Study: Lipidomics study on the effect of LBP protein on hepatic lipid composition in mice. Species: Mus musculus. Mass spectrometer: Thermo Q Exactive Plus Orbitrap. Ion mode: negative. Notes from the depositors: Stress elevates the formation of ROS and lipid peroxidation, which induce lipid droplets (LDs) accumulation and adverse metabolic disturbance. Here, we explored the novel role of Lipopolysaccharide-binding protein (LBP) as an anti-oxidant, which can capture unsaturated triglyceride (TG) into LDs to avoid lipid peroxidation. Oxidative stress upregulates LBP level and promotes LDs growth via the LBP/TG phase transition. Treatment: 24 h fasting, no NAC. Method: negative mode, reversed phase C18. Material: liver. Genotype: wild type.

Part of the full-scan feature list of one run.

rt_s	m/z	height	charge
351	311.1687	1.7e5	-
351	664.4609	1.5e5	1
351	401.2715	1.5e5	-
351	394.8909	1.5e5	-
351	804.5214	1.4e5	1
351	362.9407	1.3e5	-
351	440.8889	1.3e5	-
351	465.3040	1.3e5	-
351	508.8760	1.2e5	-
351	386.1934	1.2e5	-
351	453.2823	1.2e5	-
351	256.9549	1.1e5	-
351	304.9140	1.1e5	-
351	382.1816	9.8e4	-
351	530.8667	9.7e4	-
351	351.2518	9.7e4	-
351	830.5118	9.4e4	-
351	328.9036	8.8e4	-
351	495.2211	8.8e4	-
351	468.8966	8.5e4	-
351	692.6198	8.2e4	-
351	476.2781	8.1e4	-
351	294.9530	7.9e4	-
351	822.5268	7.6e4	1
351	236.0959	7.3e4	-
351	532.8657	7.0e4	-
351	398.8865	6.9e4	-
351	945.4887	6.6e4	-
351	371.9007	6.6e4	-
351	289.0677	6.5e4	-
351	387.1142	6.3e4	-
351	468.2030	6.1e4	-
351	431.1930	6.1e4	-
351	367.9064	5.9e4	-
351	297.1528	5.8e4	-
351	421.2263	5.5e4	-
353	283.2641	1.1e6	1
353	378.9183	4.9e5	-
353	232.9308	3.6e5	1
353	459.1440	3.4e5	-
353	452.9228	3.4e5	-
353	362.8753	3.1e5	1
353	299.9189	2.3e5	-
353	396.8909	2.2e5	-
353	901.5457	2.2e5	1
353	588.8983	1.7e5	-
353	249.9776	1.7e5	-
353	538.1848	1.7e5	1
353	582.8812	1.6e5	-
353	309.1739	1.4e5	-
353	547.3442	1.2e5	1
353	226.9656	1.1e5	-
353	383.1604	1.0e5	-
353	386.2369	9.7e4	-
353	233.9297	9.7e4	-
353	576.8641	8.7e4	-
353	473.2829	8.1e4	-
353	402.8850	7.7e4	-
354	779.4855	5.5e5	1
354	741.4713	2.9e5	1
354	796.5122	2.2e5	1
354	311.2016	9.3e4	-
354	462.8795	8.4e4	-
354	451.1771	8.4e4	-
354	598.8550	7.7e4	-
354	650.8692	7.4e4	-
354	536.8842	7.0e4	-
354	526.8492	5.6e4	-
355	493.3723	1.1e6	1
355	692.4693	6.2e5	1
355	560.4358	4.7e5	1
355	602.4467	3.4e5	1
355	935.5059	1.0e5	-
357	676.4745	2.2e5	-
357	309.2799	2.2e5	-
357	677.4769	1.6e5	-
357	496.2133	1.6e5	-
357	718.4854	1.6e5	-
357	762.5080	1.2e5	1
357	997.5289	1.0e5	-
357	487.1602	1.0e5	-
357	772.5123	8.6e4	-
357	995.5264	8.1e4	-
357	425.2002	7.8e4	-
357	609.4009	7.6e4	-
357	485.1598	7.4e4	-
357	240.4017	7.1e4	-
357	438.2077	5.7e4	-
358	454.2029	2.3e5	1
358	301.2189	1.3e5	-
358	407.2106	1.1e5	-
358	926.5252	9.6e4	-
358	816.5398	9.3e4	-
359	885.4907	1.1e6	1
359	953.4800	3.7e5	1
359	204.3757	2.8e5	2
359	1021.4654	2.3e5	1
359	1075.5829	1.9e5	1
359	1000.6170	1.9e5	1
359	204.6265	1.4e5	-
359	204.3818	1.2e5	-
359	1089.4517	9.8e4	-
359	1636.0073	8.9e4	1
359	1015.4495	8.6e4	-
359	1029.5941	8.1e4	1
359	917.4254	6.7e4	-
359	1083.4360	6.6e4	1
359	1151.4240	6.6e4	-
359	204.6326	6.3e4	-
359	1157.4390	6.3e4	-
359	207.1022	6.1e4	-
361	770.4988	1.3e5	-
361	875.4614	9.7e4	-
361	947.4595	8.7e4	-
361	754.5038	7.9e4	-
361	902.4790	6.7e4	-
361	677.4340	6.5e4	-
361	860.5637	6.4e4	-
361	485.2575	6.3e4	-
364	459.3269	2.0e5	1
364	522.3228	7.4e4	-
364	855.5056	5.4e4	-
365	604.4624	1.0e6	1
365	619.3104	3.3e5	1
365	573.3203	1.3e5	1
365	814.5248	1.0e5	1
366	381.1740	2.2e5	-
366	379.1581	2.1e5	-
366	1124.3762	1.1e5	1
366	498.4164	7.8e4	-
368	790.5673	1.4e5	1
369	832.5382	1.5e5	1
371	743.4873	3.7e5	1
371	607.4222	5.6e4	1
372	776.4989	1.3e5	1
372	804.5191	1.2e5	1
373	435.2208	6.0e4	1
375	929.4775	1.5e5	1
375	882.5507	1.2e5	-
375	610.4459	8.4e4	1
375	403.1580	7.9e4	-
375	638.4418	7.1e4	-
376	861.4905	4.1e5	1
376	997.4666	8.5e4	1
376	1065.4559	6.3e4	-
378	935.5053	1.0e5	1
378	905.5956	8.6e4	1
379	843.5187	6.7e5	1
379	723.4991	2.1e5	1
379	840.5401	1.7e5	1
379	609.5218	1.1e5	1
379	626.5121	9.3e4	1
379	662.4642	8.8e4	1
379	549.2196	7.5e4	-
379	599.4931	5.6e4	-
380	866.5557	5.1e5	1
380	842.5552	3.3e5	-
380	520.3773	1.0e5	1
380	782.4760	8.7e4	1
380	398.3098	8.4e4	1
380	887.5061	8.0e4	1
383	767.4873	2.0e5	1
383	858.5520	1.1e5	1
385	459.3269	5.5e5	1
385	746.4983	2.5e5	1
385	505.3324	2.3e5	-
386	778.5033	5.9e5	1
386	837.4905	5.1e5	1
386	905.4772	1.8e5	1
386	843.5598	1.6e5	-
386	917.5408	6.9e4	1
386	1041.4510	6.0e4	1
387	855.5045	2.1e5	1
387	791.4877	1.9e5	1
387	818.5555	1.4e5	1
387	841.5032	1.1e5	1
387	973.4634	1.1e5	1
387	1126.3738	8.6e4	-
387	955.5949	6.9e4	-
389	905.5201	6.7e5	1
389	731.3985	4.8e5	1
389	617.4211	4.5e5	1
389	685.4085	3.1e5	1
389	847.5332	1.5e5	-
389	896.5457	9.2e4	1
389	1122.3787	8.6e4	-
390	607.3926	3.1e5	1
390	757.4141	2.3e5	1
390	634.4115	1.9e5	1
390	633.4081	1.6e5	-
390	571.4158	1.2e5	1
390	660.4283	6.9e4	-
390	277.1225	6.2e4	-
390	548.4086	5.4e4	-
392	618.4779	9.9e5	1
392	643.4374	2.1e5	1
392	901.5459	1.9e5	1
392	522.3926	1.7e5	1
392	711.4240	1.6e5	1
392	549.2199	1.2e5	1
